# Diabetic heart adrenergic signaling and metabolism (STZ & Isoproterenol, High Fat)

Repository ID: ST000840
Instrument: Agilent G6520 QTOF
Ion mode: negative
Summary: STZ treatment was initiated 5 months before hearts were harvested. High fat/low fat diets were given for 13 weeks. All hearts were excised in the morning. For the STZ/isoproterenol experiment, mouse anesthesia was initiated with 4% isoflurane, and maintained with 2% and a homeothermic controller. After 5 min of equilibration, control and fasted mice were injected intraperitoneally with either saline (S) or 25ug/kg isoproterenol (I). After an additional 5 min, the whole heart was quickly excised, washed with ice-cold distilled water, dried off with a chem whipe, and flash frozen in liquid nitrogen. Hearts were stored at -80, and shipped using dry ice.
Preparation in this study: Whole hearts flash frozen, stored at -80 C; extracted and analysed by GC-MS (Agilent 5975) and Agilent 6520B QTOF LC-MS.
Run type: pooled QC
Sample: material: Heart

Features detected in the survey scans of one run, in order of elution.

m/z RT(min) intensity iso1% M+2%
344.096 21.50 1.2e3 - -
257.914 21.50 1.1e3 - -
247.045 21.51 1.5e3 - -
419.994 21.51 1.3e3 - -
312.887 21.51 1.1e3 - -
350.847 21.53 4.0e3 - -
273.871 21.53 3.7e3 - -
136.885 21.53 2.4e3 - -
274.871 21.53 2.0e3 - -
440.010 21.53 1.5e3 - -
259.909 21.53 9.8e2 - -
428.820 21.53 8.8e2 - -
116.924 21.55 4.4e3 - -
351.845 21.55 9.8e2 - -
229.008 21.56 2.8e3 - -
732.056 21.56 2.7e3 - -
421.988 21.56 9.3e2 - -
447.952 21.58 2.2e3 - -
1058.114 21.58 1.1e3 - -
748.029 21.60 9.8e2 - -
466.975 21.61 2.7e3 - -
740.024 21.61 1.0e3 - -
1103.043 21.61 8.3e2 - -
747.300 21.63 1.8e3 38 -
734.021 21.63 1.6e3 - -
96.964 21.63 1.3e3 - -
1095.335 21.63 8.4e2 47 -
658.928 21.65 1.3e3 - -
405.988 21.65 1.2e3 - -
588.937 21.65 1.1e3 35 -
737.016 21.65 9.2e2 - -
388.981 21.66 1.0e3 - -
1065.083 21.68 4.2e3 51 23
229.005 21.68 3.2e3 - -
577.040 21.68 2.3e3 24 -
1103.035 21.68 1.2e3 37 -
408.988 21.68 1.2e3 - -
426.983 21.70 2.9e3 - -
719.033 21.70 2.3e3 - -
528.973 21.70 1.5e3 38 27
196.898 21.70 1.2e3 - -
740.030 21.70 1.1e3 - -
735.018 21.70 1.0e3 - -
737.023 21.70 8.7e2 - -
482.957 21.70 8.4e2 - -
755.013 21.71 3.6e3 33 -
390.989 21.71 2.6e3 - -
192.981 21.71 1.5e3 - -
484.964 21.71 1.4e3 - -
1081.056 21.73 1.6e3 - -
420.953 21.73 1.4e3 - -
312.890 21.73 8.3e2 - -
739.026 21.75 3.7e3 - -
450.998 21.75 3.4e3 22 -
581.951 21.75 2.2e3 56 -
640.919 21.75 1.5e3 - -
1087.064 21.75 1.5e3 - -
442.937 21.75 1.4e3 - -
280.224 21.75 1.2e3 - -
510.963 21.76 2.0e3 27 -
150.972 21.76 1.8e3 - -
432.987 21.76 1.3e3 - -
373.021 21.76 1.1e3 - -
267.063 21.78 1.9e3 - -
703.049 21.78 1.6e3 - -
138.972 21.78 1.6e3 - -
422.948 21.78 8.7e2 - -
371.011 21.80 1.3e3 - -
192.982 21.81 1.3e3 - -
428.964 21.81 1.1e3 - -
524.926 21.83 2.2e3 30 -
449.996 21.83 1.1e3 - -
466.979 21.85 1.9e3 17 -
386.982 21.85 1.5e3 - -
776.993 21.85 1.3e3 - -
385.984 21.86 1.9e3 - -
192.902 21.88 3.4e3 - -
159.884 21.88 2.7e3 - -
135.888 21.88 2.4e3 - -
136.926 21.90 2.5e3 - -
270.877 21.90 1.9e3 - -
132.894 21.90 1.2e3 - -
137.885 21.90 8.3e2 - -
428.822 21.93 1.5e3 - -
117.922 21.95 1.4e3 - -
983.974 21.96 1.1e3 - -
229.001 22.00 2.8e3 - -
357.068 22.01 2.0e3 - -
637.092 22.03 1.5e3 - -
285.060 22.03 1.5e3 - -
346.046 22.03 1.0e3 - -
303.072 22.05 3.0e3 - -
461.258 22.05 9.0e2 - -
155.038 22.06 4.2e3 - -
280.000 22.06 1.8e3 - -
96.004 22.06 1.6e3 - -
325.094 22.06 1.2e3 - -
132.023 22.08 3.3e3 - -
202.025 22.08 1.9e3 - -
311.036 22.08 1.7e3 - -
227.057 22.08 1.4e3 - -
646.095 22.08 1.2e3 - -
114.997 22.08 1.2e3 - -
241.011 22.08 9.2e2 - -
588.124 22.09 2.9e3 28 -
168.022 22.09 2.4e3 - -
597.127 22.11 3.4e3 - -
700.088 22.11 8.9e2 - -
435.997 22.13 4.0e3 - -
684.115 22.13 2.5e3 - -
513.974 22.13 1.5e3 - -
331.561 22.13 1.1e3 - -
422.073 22.13 1.1e3 - -
287.899 22.13 8.8e2 - -
260.910 22.14 9.7e2 - -
686.104 22.16 1.3e3 - -
219.042 22.16 1.2e3 - -
461.256 22.16 9.7e2 - -
487.265 22.16 8.8e2 - -
208.925 22.21 3.1e3 - -
189.031 22.21 1.5e3 - -
275.007 22.21 1.3e3 - -
234.911 22.23 3.1e3 - -
174.946 22.23 1.8e3 - -
210.920 22.23 1.7e3 - -
337.885 22.23 1.0e3 - -
124.001 22.23 9.8e2 - -
292.879 22.24 3.3e3 - -
233.914 22.24 2.7e3 - -
214.905 22.24 1.4e3 - -
364.875 22.24 1.3e3 - -
203.045 22.24 8.6e2 - -
175.035 22.26 4.5e3 - -
665.046 22.26 4.1e3 28 -
332.017 22.26 1.4e3 - -
687.028 22.26 1.1e3 - -
125.018 22.28 1.7e3 - -
310.889 22.28 1.4e3 - -
224.996 22.29 2.8e3 - -
386.972 22.29 2.6e3 - -
308.997 22.29 1.8e3 - -
157.006 22.29 1.1e3 - -
293.879 22.29 8.5e2 - -
198.945 22.33 2.2e3 - -
407.269 22.33 1.1e3 - -
452.929 22.36 1.3e3 - -
579.008 22.38 2.2e3 - -
296.983 22.38 2.0e3 - -
580.025 22.38 1.1e3 - -
193.015 22.39 3.3e3 - -
112.006 22.41 2.4e3 - -
346.040 22.41 9.1e2 - -
411.062 22.43 4.2e3 22 -
212.990 22.43 2.1e3 - -
425.078 22.43 1.8e3 - -
280.225 22.43 1.1e3 - -
300.003 22.43 9.1e2 - -
248.967 22.43 9.0e2 - -
116.019 22.44 3.9e3 - -
87.004 22.44 2.2e3 - -
452.933 22.44 1.2e3 - -
134.029 22.44 1.1e3 - -
147.022 22.46 3.0e3 - -
85.025 22.46 2.5e3 - -
228.994 22.46 1.9e3 - -
67.015 22.46 1.4e3 - -
378.977 22.48 3.7e3 17 -
154.986 22.48 2.0e3 - -
451.933 22.48 1.8e3 - -
449.936 22.49 1.6e3 - -
410.067 22.49 1.2e3 - -
661.049 22.49 8.6e2 - -
301.001 22.51 2.9e3 - -
111.098 22.51 8.7e2 - -
229.001 22.54 2.0e3 - -
764.026 22.56 1.5e3 32 -
528.907 22.56 1.4e3 - -
377.979 22.56 1.1e3 - -
619.999 22.58 4.2e3 18 -
440.856 22.64 8.5e2 - -
184.976 22.66 1.3e3 - -
194.902 22.69 3.3e3 - -
312.897 22.69 1.5e3 - -
176.896 22.73 9.8e2 - -
116.954 22.76 1.5e3 - -
260.907 22.79 1.1e3 - -
196.967 22.82 3.4e3 - -
152.978 22.82 1.4e3 - -
259.913 22.86 1.2e3 - -
260.910 22.86 8.6e2 - -
828.964 22.87 1.1e3 - -
959.943 22.87 8.3e2 - -
350.845 22.91 1.0e3 - -
311.893 22.91 8.4e2 - -
274.870 22.96 1.4e3 - -
293.879 22.97 1.3e3 - -
196.896 23.04 1.7e3 - -
366.875 23.07 1.0e3 - -
116.953 23.11 1.5e3 - -
338.885 23.17 1.3e3 - -
318.872 23.19 8.6e2 - -
474.824 23.22 9.8e2 - -
352.845 23.22 9.6e2 - -
234.912 23.26 3.6e3 - -
828.965 23.26 1.1e3 - -
156.937 23.27 1.7e3 - -
324.924 23.29 2.5e3 - -
78.954 23.29 2.0e3 - -
402.899 23.31 1.2e3 - -
228.938 23.31 9.5e2 - -
168.974 23.32 3.3e3 - -
274.868 23.32 1.5e3 - -
150.963 23.32 1.3e3 - -
138.933 23.32 1.2e3 - -
246.948 23.32 1.2e3 - -
350.847 23.36 1.0e3 - -
260.908 23.37 1.3e3 - -
347.025 23.44 1.5e3 - -
310.889 23.45 2.5e3 - -
174.946 23.49 2.2e3 - -
337.886 23.49 1.6e3 - -
314.893 23.49 1.1e3 - -
274.871 23.52 1.2e3 - -
294.983 23.54 8.5e2 - -
257.914 23.55 1.9e3 - -
312.893 23.59 2.0e3 - -
338.882 23.62 1.1e3 - -
134.888 23.62 8.3e2 - -
194.924 23.64 1.7e3 - -
366.874 23.64 1.1e3 - -
418.095 23.67 1.8e3 - -
364.875 23.70 2.2e3 - -
314.893 23.70 1.0e3 - -
332.847 23.72 9.3e2 - -
311.893 23.82 9.4e2 - -
287.900 23.87 1.3e3 - -
207.059 23.89 2.2e3 - -
230.906 23.89 8.3e2 - -
194.899 23.99 2.4e3 - -
293.882 23.99 9.2e2 - -
559.049 24.12 9.3e2 - -
395.853 24.12 9.1e2 - -
535.067 24.13 1.5e3 43 -
294.982 24.13 1.2e3 - -
262.994 24.15 3.5e3 18 17
346.044 24.15 1.8e3 - -
485.958 24.15 1.0e3 - -
357.075 24.15 1.0e3 - -
176.037 24.15 8.4e2 - -
306.064 24.17 3.2e3 - -
463.960 24.17 2.7e3 18 -
534.791 24.17 1.1e3 47 -
368.988 24.17 1.1e3 - -
469.963 24.17 1.1e3 - -
456.816 24.17 9.8e2 41 48
280.225 24.17 9.6e2 - -
396.850 24.18 3.9e3 35 -
503.982 24.18 2.9e3 - -
474.826 24.18 1.8e3 - -
347.026 24.18 1.6e3 - -
407.997 24.18 1.3e3 - -
581.953 24.18 1.2e3 - -
505.950 24.18 9.8e2 - -
525.963 24.18 9.7e2 - -
158.918 24.18 8.8e2 - -
483.964 24.20 9.4e2 - -
529.976 24.20 8.9e2 - -
330.904 24.22 1.1e3 - -
272.872 24.23 2.7e3 - -
440.860 24.23 9.2e2 - -
332.850 24.27 9.6e2 - -
398.850 24.27 9.4e2 - -
360.958 24.30 1.8e3 - -
344.997 24.32 2.1e3 - -
176.913 24.32 8.4e2 - -
372.958 24.35 1.5e3 - -
257.915 24.37 1.9e3 - -
412.810 24.40 8.5e2 - -
338.883 24.42 1.2e3 - -
938.970 24.45 8.7e2 - -
959.944 24.47 1.0e3 - -
983.970 24.50 1.2e3 - -
259.910 24.52 1.6e3 - -
230.908 24.57 8.7e2 - -
116.951 24.58 1.4e3 - -
366.875 24.60 1.1e3 - -
332.850 24.65 1.1e3 - -
306.066 24.70 1.8e3 - -
347.031 24.71 1.2e3 - -
330.905 24.71 8.6e2 - -
314.889 24.75 9.7e2 - -
318.874 24.75 9.2e2 - -
338.977 24.78 1.4e3 50 -
329.473 24.78 1.2e3 - -
114.997 24.78 9.3e2 - -
677.964 24.80 1.0e3 - -
266.079 24.81 2.1e3 - -
347.038 24.81 9.7e2 - -
346.043 24.83 3.6e3 - -
172.516 24.83 3.4e3 - -
290.486 24.83 3.3e3 43 -
338.477 24.83 2.7e3 25 -
382.087 24.83 2.5e3 22 -
269.507 24.83 2.4e3 28 -
312.487 24.83 2.0e3 - -
78.955 24.83 1.3e3 - -
111.003 24.83 1.0e3 - -
599.989 24.85 1.7e3 34 -
294.878 24.85 1.4e3 - -
562.002 24.85 1.2e3 - -
581.979 24.86 1.9e3 40 21
293.880 24.86 1.6e3 - -
506.011 24.86 1.4e3 - -
251.497 24.86 1.2e3 - -
562.009 24.86 1.0e3 - -
250.048 24.86 1.0e3 - -
504.005 24.86 8.6e2 - -
500.004 24.88 3.5e3 20 18
299.491 24.88 2.2e3 53 -
352.845 24.88 1.5e3 - -
377.465 24.88 9.9e2 56 -
347.032 24.88 9.7e2 - -
206.058 24.90 2.6e3 - -
194.897 24.90 2.2e3 - -
274.870 24.90 2.0e3 - -
625.984 24.90 8.8e2 - -
347.483 24.90 8.8e2 - -
312.982 24.90 8.7e2 - -
566.017 24.90 8.5e2 - -
370.855 24.91 1.2e3 - -
350.848 24.93 8.6e2 - -
311.895 24.95 1.1e3 - -
287.902 25.05 1.1e3 - -
330.904 25.10 1.1e3 - -
194.896 25.20 2.0e3 - -
194.926 25.20 1.6e3 - -
233.029 25.20 8.3e2 - -
280.224 25.21 1.1e3 - -
398.848 25.21 1.0e3 - -
197.947 25.21 9.0e2 - -
347.026 25.25 8.7e2 - -
395.853 25.31 1.1e3 - -
294.878 25.34 9.8e2 - -
318.873 25.34 8.7e2 - -
332.846 25.34 8.6e2 - -
176.916 25.36 1.1e3 - -
214.905 25.39 2.1e3 - -
280.228 25.41 9.2e2 - -
229.001 25.41 8.4e2 - -
534.789 25.41 8.4e2 - -
442.002 25.44 1.0e3 - -
116.953 25.46 1.8e3 - -
380.886 25.46 9.0e2 - -
808.087 25.54 1.4e3 - -
260.907 25.54 1.1e3 - -
330.900 25.56 8.7e2 - -
350.845 25.59 9.9e2 - -
173.949 25.64 2.4e3 - -
364.875 25.71 1.8e3 - -
259.910 25.71 1.6e3 - -
366.875 25.73 1.0e3 - -
233.035 25.76 8.6e2 - -
138.933 25.78 1.1e3 - -
352.843 25.79 1.1e3 - -
456.818 25.79 9.0e2 - -
197.950 25.83 8.4e2 - -
257.914 25.84 2.1e3 - -
196.897 25.86 1.5e3 - -
335.889 25.88 1.7e3 - -
136.930 25.97 4.0e3 - -
312.894 26.02 2.8e3 - -
198.945 26.02 2.3e3 - -
234.912 26.06 3.9e3 - -
330.902 26.07 1.2e3 - -
983.968 26.12 1.0e3 - -
174.947 26.14 2.1e3 - -
338.882 26.16 1.2e3 - -
318.874 26.16 9.6e2 - -
155.939 26.17 1.6e3 - -
440.857 26.17 1.4e3 - -
314.892 26.17 1.2e3 - -
260.908 26.19 1.4e3 - -
259.910 26.21 1.6e3 - -
337.885 26.22 1.6e3 - -
233.031 26.22 8.9e2 - -
398.847 26.24 1.0e3 - -
505.969 26.26 2.9e3 22 -
395.852 26.27 9.5e2 - -
372.956 26.29 1.2e3 - -
380.891 26.29 8.4e2 - -
766.065 26.31 1.4e3 - -
744.056 26.32 2.9e3 28 -
371.523 26.32 1.4e3 - -
534.788 26.36 8.4e2 - -
247.036 26.36 8.3e2 - -
447.987 26.39 3.1e3 21 -
306.064 26.39 2.2e3 - -
330.848 26.51 8.6e2 - -
330.906 26.52 9.9e2 - -
134.889 26.52 8.6e2 - -
